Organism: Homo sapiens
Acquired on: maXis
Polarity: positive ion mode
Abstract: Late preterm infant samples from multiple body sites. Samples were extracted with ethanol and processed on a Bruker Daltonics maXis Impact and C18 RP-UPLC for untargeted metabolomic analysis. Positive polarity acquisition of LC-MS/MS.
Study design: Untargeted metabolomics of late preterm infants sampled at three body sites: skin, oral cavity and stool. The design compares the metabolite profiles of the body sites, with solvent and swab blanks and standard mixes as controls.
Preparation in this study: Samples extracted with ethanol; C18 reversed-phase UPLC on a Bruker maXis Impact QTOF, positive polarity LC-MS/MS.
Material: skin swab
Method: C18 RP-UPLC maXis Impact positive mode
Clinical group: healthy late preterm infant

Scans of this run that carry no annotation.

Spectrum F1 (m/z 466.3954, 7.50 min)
85.104	170
89.063	870
133.089	999
161.069	125
162.983	138
177.116	352
180.995	851
199.006	117
252.172	539
283.181	150

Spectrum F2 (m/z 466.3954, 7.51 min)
71.089	150
85.103	270
89.062	896
133.089	999
161.070	123
162.982	114
177.116	329
180.994	769
252.171	323
283.182	149

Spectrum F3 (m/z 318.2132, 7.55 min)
149.064	203
150.067	223
161.069	163
207.059	285
227.111	156
233.074	152
251.087	309
277.100	184
296.199	242
318.213	999

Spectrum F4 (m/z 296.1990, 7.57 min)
161.069	353
163.033	247
181.042	256
183.081	227
205.097	241
207.059	474
233.074	338
251.086	469
277.103	261
296.201	999

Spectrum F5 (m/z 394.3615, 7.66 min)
89.062	642
133.091	994
151.100	230
195.127	999
391.766	179

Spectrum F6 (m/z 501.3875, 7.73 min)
415.194	22
433.202	32
434.206	6
451.215	17
452.217	5
498.287	20
498.337	6
499.283	10
499.383	115
501.386	999

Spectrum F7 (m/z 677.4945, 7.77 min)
337.112	123
338.117	20
339.122	5
365.144	240
366.146	50
674.419	6
675.427	7
675.484	10
677.495	999

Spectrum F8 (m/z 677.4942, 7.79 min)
243.102	6
337.110	146
338.112	25
365.144	287
366.148	65
675.477	9
677.495	999

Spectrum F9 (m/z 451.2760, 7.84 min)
89.063	33
133.087	25
187.156	25
229.164	29
233.160	38
239.152	28
395.211	106
396.218	36
449.268	30
451.275	999

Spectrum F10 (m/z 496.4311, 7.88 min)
89.061	217
133.088	999
221.141	239
283.184	288
494.584	310

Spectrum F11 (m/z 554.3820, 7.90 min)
133.087	23
261.122	20
551.363	48
551.874	33
554.382	999

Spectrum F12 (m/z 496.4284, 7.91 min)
89.062	999
133.090	802
439.209	591
493.343	570
494.568	971
